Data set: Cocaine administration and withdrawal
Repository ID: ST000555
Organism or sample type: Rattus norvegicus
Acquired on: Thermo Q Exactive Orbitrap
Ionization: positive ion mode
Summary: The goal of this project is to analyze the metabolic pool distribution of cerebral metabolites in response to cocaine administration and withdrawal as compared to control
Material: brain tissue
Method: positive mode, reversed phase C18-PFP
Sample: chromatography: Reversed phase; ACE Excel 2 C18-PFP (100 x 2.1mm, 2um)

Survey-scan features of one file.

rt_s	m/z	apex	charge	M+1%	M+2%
86	96.1	1.2e5	-	-	-
87	312.7	2.5e5	-	-	-
87	468.4	2.2e5	-	-	-
87	268.1	1.3e5	1	15	5
87	423.9	1.4e5	1	19	-
87	406.8	1.3e5	1	16	-
88	538.0	3.2e5	1	24	6
88	252.1	2.4e5	1	25	-
88	132.1	2.7e7	1	6	-
88	262.9	9.3e5	1	14	-
88	262.2	2.2e5	-	-	-
88	86.3	1.8e5	-	-	-
90	284.1	2.1e6	1	12	2
90	551.8	1.1e6	1	19	-
90	269.0	3.5e6	1	12	2
90	536.9	2.5e6	1	22	6
90	536.2	3.3e5	-	-	-
90	819.5	1.4e5	-	-	-
90	804.6	1.3e5	-	-	-
90	698.8	1.2e5	-	-	-
90	402.8	1.3e6	1	20	-
91	135.1	2.7e7	1	7	1
91	399.8	3.9e5	1	22	-
91	402.0	2.5e5	-	-	-
91	89.2	1.3e5	-	-	-
91	265.8	1.3e6	1	13	-
92	132.2	2.9e7	1	6	-
92	262.8	1.0e6	1	14	19
92	262.2	1.7e5	-	-	-
93	379.8	1.2e5	1	14	-
94	159.1	6.3e5	1	9	-
95	126.1	3.7e5	1	15	-
95	310.2	5.2e5	1	16	-
96	294.1	4.0e6	1	13	2
96	180.2	7.6e5	1	16	-
97	371.1	3.4e5	1	19	-
97	288.1	3.1e5	1	16	-
98	285.0	3.1e5	1	15	-
99	210.1	1.3e5	-	-	-
100	183.1	2.9e5	-	-	-
101	198.1	3.2e5	1	19	-
101	285.0	2.0e5	1	15	-
104	243.2	1.5e5	1	21	-
104	209.1	4.1e6	1	11	2
104	133.1	1.3e5	-	-	-
105	298.0	1.5e5	1	18	-
106	249.1	1.9e5	-	-	-
106	95.7	1.4e5	-	-	-
110	186.1	1.3e5	-	-	-
110	251.2	1.2e5	1	18	-
111	413.9	2.3e5	1	29	8
111	239.1	1.5e5	1	16	-
111	360.1	2.4e5	-	-	-
111	586.8	1.2e5	1	22	-
112	174.2	2.1e7	1	9	1
112	173.4	1.6e6	-	-	-
112	347.0	6.8e5	1	20	2
112	346.2	1.5e5	-	-	-
112	247.1	2.5e5	1	18	-
112	338.9	1.6e5	1	18	-
112	243.4	1.2e5	-	-	-
113	166.1	2.5e7	1	9	1
113	330.8	8.6e5	1	19	6
114	198.1	4.6e6	1	10	1
114	362.6	2.8e5	1	21	4
114	277.1	1.4e5	1	26	22
114	225.1	1.2e5	-	-	-
115	328.1	1.4e6	1	17	3
115	360.1	2.0e5	-	-	-
116	418.1	1.2e5	1	26	-
117	389.1	1.2e5	1	19	-
118	519.9	7.1e5	1	23	8
118	269.1	1.3e6	1	13	5
118	196.1	3.8e5	1	16	-
120	96.1	2.5e5	-	-	-
120	150.1	2.3e5	-	-	-
120	133.1	2.3e5	1	12	-
121	594.0	1.2e5	1	23	11
122	220.1	4.2e6	1	9	2
122	438.7	3.2e5	1	28	5
122	460.9	1.6e5	1	20	20
122	384.2	2.6e5	1	25	8
123	374.9	7.9e5	1	17	4
124	358.0	1.3e6	1	23	4
124	714.9	2.3e5	-	-	-
124	316.3	1.6e5	1	25	-
124	341.9	1.4e5	1	18	11
125	189.1	1.9e5	1	13	-
125	229.0	1.3e5	1	26	29
125	418.0	1.5e5	-	-	-
125	212.1	1.4e5	-	-	-
127	238.2	2.1e5	-	-	-
127	389.1	1.3e5	1	23	-
128	403.2	2.0e5	1	24	-
129	162.1	2.5e5	-	-	-
129	357.9	1.4e5	1	20	-
130	95.8	2.1e5	-	-	-
130	316.1	1.7e5	1	23	-
130	186.1	1.4e5	-	-	-
132	367.1	8.8e5	1	18	4
132	210.1	1.5e7	1	12	2
132	419.0	5.8e5	1	26	5
132	418.2	1.9e5	-	-	-
133	209.2	1.3e6	-	-	-
133	196.1	4.6e5	1	15	-
133	405.0	2.1e5	1	23	-
133	414.0	5.6e5	1	30	-
134	408.2	2.4e5	-	-	-
134	399.9	2.1e5	1	37	-
134	819.2	1.6e5	-	-	-
134	817.1	1.5e5	1	70	-
134	205.1	3.6e7	1	11	1
134	408.9	2.2e6	1	24	4
134	288.2	2.2e5	1	18	-
134	188.2	2.1e5	1	14	-
134	281.1	1.3e5	1	21	-
135	256.0	3.8e5	1	15	-
137	96.1	2.1e5	-	-	-
137	316.2	1.5e5	1	22	-
138	612.4	2.1e5	1	14	-
139	459.6	4.6e5	-	-	-
139	482.0	3.9e5	-	-	-
139	367.9	2.2e5	1	8	8
139	361.7	1.1e5	-	-	-
139	481.6	1.5e5	-	-	-
141	130.2	2.7e6	1	9	-
142	96.2	2.6e5	-	-	-
144	95.9	2.4e5	-	-	-
146	395.5	1.7e5	-	-	-
146	527.0	1.8e5	-	-	-
147	413.0	1.4e5	-	-	-
147	375.1	1.3e5	1	21	7
148	300.1	3.8e5	1	17	-
148	114.2	3.6e5	1	14	-
148	596.2	1.7e5	1	59	-
149	261.2	1.8e5	-	-	-
149	224.1	1.5e5	1	20	-
149	354.1	3.7e5	1	16	7
149	571.3	1.3e5	1	36	-
151	480.9	1.9e5	-	-	-
151	227.2	3.8e5	1	17	-
152	95.5	1.1e5	-	-	-
152	198.1	2.4e5	-	-	-
153	197.1	7.7e5	-	-	-
153	402.5	2.3e5	-	-	-
153	536.7	2.1e5	-	-	-
153	416.1	6.7e5	1	28	8
153	536.3	3.6e5	-	-	-
153	442.4	2.8e5	-	-	-
153	736.5	1.5e5	1	20	-
153	552.7	6.8e5	-	-	-
154	169.2	8.4e6	-	-	-
154	186.0	2.3e6	-	-	-
154	170.2	2.0e6	1	12	-
154	336.8	1.5e6	1	34	8
154	187.0	6.0e5	1	16	-
154	359.0	4.7e5	-	-	-
154	358.1	2.7e5	-	-	-
154	360.0	2.6e5	-	-	-
154	191.2	1.9e5	-	-	-
154	446.9	1.7e5	-	-	-
154	593.1	1.5e5	-	-	-
154	363.3	1.3e5	-	-	-
154	355.9	1.3e5	-	-	-
154	364.2	1.1e5	-	-	-
154	168.2	1.7e6	-	-	-
154	447.7	1.3e5	-	-	-
154	334.9	1.3e5	-	-	-
155	573.9	1.1e5	-	-	-
155	261.2	5.0e5	1	15	-
156	185.1	6.8e6	-	-	-
156	368.8	3.0e6	1	19	3
156	368.1	8.6e5	-	-	-
156	390.9	2.3e5	1	24	-
156	207.2	1.5e5	-	-	-
156	202.0	1.2e6	1	11	-
156	201.3	4.1e5	-	-	-
156	584.7	1.5e5	-	-	-
156	606.0	1.2e5	-	-	-
157	523.9	2.8e5	1	33	-
157	401.9	1.4e5	-	-	-
158	567.0	3.4e5	-	-	-
158	453.8	1.1e5	1	23	-
158	415.7	2.3e6	1	15	3
158	830.9	1.2e5	-	-	-
158	357.0	1.3e6	1	21	4
158	414.0	2.8e5	-	-	-
159	95.9	2.3e5	-	-	-
159	235.2	5.4e5	1	15	3
159	344.2	5.0e5	1	18	6
160	295.1	1.5e5	1	19	7
161	195.9	1.3e5	-	-	-
161	488.7	5.0e5	-	-	-
161	651.1	2.1e5	1	9	-
162	190.1	2.3e5	-	-	-
162	429.9	4.2e5	-	-	-
162	302.3	3.4e5	1	15	-
162	267.9	2.0e5	-	-	-
162	644.1	1.9e5	1	19	5
162	251.1	1.7e5	1	20	8
163	449.8	2.2e5	1	28	-
164	362.0	3.3e6	1	14	-
164	364.1	1.0e6	1	19	4
164	154.2	1.1e5	-	-	-
164	200.1	4.5e7	1	11	28
164	398.7	1.1e6	1	26	-
164	400.7	8.3e5	1	24	15
164	398.1	3.5e5	-	-	-
164	367.8	1.2e5	1	29	-
164	231.2	1.1e5	-	-	-
164	559.4	1.1e5	-	-	-
165	656.6	1.1e6	-	-	-
165	525.4	5.2e5	-	-	-
165	874.9	3.6e5	1	23	-
165	669.8	1.5e5	-	-	-
166	502.9	3.9e5	-	-	-
166	670.0	1.8e5	-	-	-
166	495.7	5.7e5	-	-	-
166	660.4	2.5e5	1	34	-
167	643.1	3.9e5	-	-	-
167	245.1	2.1e5	1	21	8
168	539.1	6.2e5	1	31	8
168	536.1	1.5e5	-	-	-
168	178.0	1.9e5	-	-	-
168	149.1	1.2e5	-	-	-
168	161.1	1.2e5	-	-	-
169	388.2	5.3e5	1	20	5
169	492.2	3.2e5	1	13	-
169	970.2	2.4e5	1	25	-
169	655.7	1.5e5	-	-	-
169	652.2	1.3e5	-	-	-
170	648.3	5.2e5	1	7	-
170	486.4	4.2e5	-	-	-
170	166.1	2.6e5	-	-	-
170	679.4	1.9e5	-	-	-
170	509.9	5.3e5	1	7	-
171	339.2	1.4e5	-	-	-
172	377.2	4.9e6	1	20	4
172	752.6	3.4e5	1	33	12
173	95.9	2.1e5	-	-	-
173	592.3	2.9e5	-	-	-
173	592.5	4.2e5	-	-	-
173	236.0	3.0e5	1	15	-
173	506.3	1.7e5	-	-	-
173	789.4	1.3e5	1	33	-
173	674.7	1.3e5	-	-	-
174	667.2	1.8e5	-	-	-
174	445.2	1.4e5	1	23	-
174	500.6	1.2e5	1	18	-
174	973.1	5.5e5	-	-	-
174	811.0	2.6e5	-	-	-
175	972.6	1.9e5	-	-	-
175	373.0	1.4e5	1	28	-
176	818.4	1.6e5	1	29	-
176	375.2	1.6e5	1	23	-
176	244.1	1.0e7	1	18	-
176	246.0	8.7e6	1	11	1
176	488.6	2.0e5	1	35	-
176	486.6	1.7e5	-	-	-
176	490.6	1.5e5	-	-	-
177	440.7	1.7e5	-	-	-
177	441.7	1.6e5	1	26	-
177	439.8	1.5e5	-	-	-
177	197.1	2.6e5	-	-	-
177	877.5	2.2e5	-	-	-
177	702.1	1.4e5	-	-	-
177	196.0	3.4e5	-	-	-
178	432.2	5.0e5	1	21	3
178	599.5	8.4e5	-	-	-
178	798.9	4.0e5	1	16	-
178	479.8	1.5e5	-	-	-
179	444.8	1.4e5	-	-	-
180	96.0	3.6e5	-	-	-
180	794.0	1.2e5	-	-	-
181	596.0	3.9e5	-	-	-
181	559.6	1.4e5	1	17	-
182	214.1	2.7e5	1	18	-
183	237.1	1.8e5	1	21	-
184	771.0	5.7e5	1	10	-
185	616.7	1.1e5	-	-	-
186	476.3	3.6e5	1	27	5
188	376.1	2.7e5	1	22	-
188	160.2	2.9e5	1	19	-
188	234.1	3.0e6	1	12	2
188	217.2	1.8e6	1	12	3
188	267.1	8.7e5	1	13	7
188	139.2	6.9e5	1	10	-
188	449.6	2.9e5	1	14	-
188	239.2	2.5e5	1	12	-
188	138.3	1.5e5	-	-	-
188	283.9	1.4e5	1	23	-
188	454.9	1.4e5	1	33	-
188	171.0	1.3e5	-	-	-
188	156.1	1.3e5	-	-	-
189	568.9	1.3e5	-	-	-
191	736.6	1.3e5	1	32	-
192	520.3	3.5e5	1	27	6
193	588.5	1.2e5	1	10	9
193	95.9	3.1e5	-	-	-
193	118.2	1.6e5	-	-	-
198	564.3	3.2e5	1	25	10
198	248.0	1.2e5	-	-	-
201	151.2	2.1e6	1	15	3
201	150.3	1.8e5	-	-	-
203	608.3	2.6e5	1	25	8
203	313.2	1.6e5	1	18	10
206	453.4	3.9e5	1	33	5
206	475.4	2.0e5	1	29	-
206	247.2	1.9e5	1	20	-
206	871.2	1.3e5	1	18	-
207	470.0	5.8e5	1	28	4
207	263.9	1.1e5	-	-	-
208	130.2	1.5e5	-	-	-
208	335.3	2.6e5	-	-	-
208	652.3	1.4e5	1	33	10
209	166.2	1.1e5	-	-	-
209	352.2	1.1e5	1	25	16
210	182.2	2.6e6	1	14	-
210	199.0	2.3e6	1	16	-
210	360.8	8.1e5	-	-	-
210	361.8	4.5e5	1	32	4
210	378.7	3.1e5	1	22	-
210	596.0	1.9e5	-	-	-
210	383.9	1.7e5	1	31	9
210	597.8	1.4e5	1	43	-
210	594.0	1.3e5	-	-	-
210	181.2	9.1e6	-	-	-
210	198.0	7.7e6	-	-	-
210	180.3	1.2e6	-	-	-
210	203.1	9.2e5	1	24	-
210	377.7	5.3e5	-	-	-
210	382.9	3.0e5	-	-	-
210	594.9	2.4e5	-	-	-
210	596.9	2.2e5	-	-	-
210	359.4	1.3e5	-	-	-
210	197.3	1.3e6	-	-	-
210	135.2	4.3e5	-	-	-
210	359.8	1.9e5	-	-	-
210	250.0	1.3e5	-	-	-
210	255.1	1.3e5	-	-	-
210	446.0	1.1e5	-	-	-
212	95.6	1.8e5	-	-	-
213	357.3	3.5e5	-	-	-
213	186.1	1.8e5	-	-	-
213	389.3	1.7e5	-	-	-
213	96.1	3.4e5	-	-	-
215	764.9	1.4e5	1	19	-
215	764.5	1.4e5	1	19	-
216	204.2	1.1e5	-	-	-
217	828.9	1.2e5	1	16	-
217	379.3	3.0e5	1	10	10
219	145.2	1.2e5	-	-	-
220	401.3	2.8e5	-	-	-
220	401.9	1.4e5	-	-	-
221	392.7	1.2e5	-	-	-
222	280.3	1.8e5	1	25	11
224	151.2	1.4e6	1	12	-
224	181.7	8.4e5	1	19	-
224	298.9	7.8e5	-	-	-
224	300.0	3.5e5	1	28	-
224	168.1	2.2e5	-	-	-
224	423.4	1.8e5	-	-	-
224	395.8	1.4e5	-	-	-
224	150.2	5.9e6	-	-	-
224	167.0	8.7e5	-	-	-
224	298.1	2.1e5	-	-	-
224	172.1	1.8e5	-	-	-
224	95.4	1.3e5	-	-	-
224	414.8	1.3e5	-	-	-
224	395.1	1.3e5	-	-	-
225	149.3	4.3e5	-	-	-
225	166.3	1.8e5	-	-	-
225	377.1	1.2e5	-	-	-
225	378.0	1.1e5	-	-	-
225	901.1	4.2e5	-	-	-
225	772.5	2.8e5	1	26	5
225	676.0	1.2e5	1	16	-
226	180.1	6.4e5	-	-	-
226	163.1	2.6e5	-	-	-
226	185.2	1.1e5	-	-	-
227	445.5	3.4e5	-	-	-
229	243.1	4.3e5	1	18	-
229	171.2	2.4e6	1	10	-
229	340.9	2.4e5	1	21	-
230	96.0	3.7e5	-	-	-
230	929.8	1.3e5	1	50	9
230	467.3	2.4e5	-	-	-
230	468.0	1.3e5	-	-	-
233	489.4	3.2e5	-	-	-
233	303.1	1.5e5	1	32	-
233	321.1	1.4e5	1	25	17
233	352.2	1.3e5	1	17	11
233	334.2	1.1e5	-	-	-
233	319.0	7.2e5	-	-	-
233	603.0	5.9e5	-	-	-
233	301.2	5.4e5	-	-	-
233	603.9	5.3e5	1	55	21
233	320.0	3.9e5	-	-	-
233	302.1	3.8e5	-	-	-
233	318.2	3.2e5	-	-	-
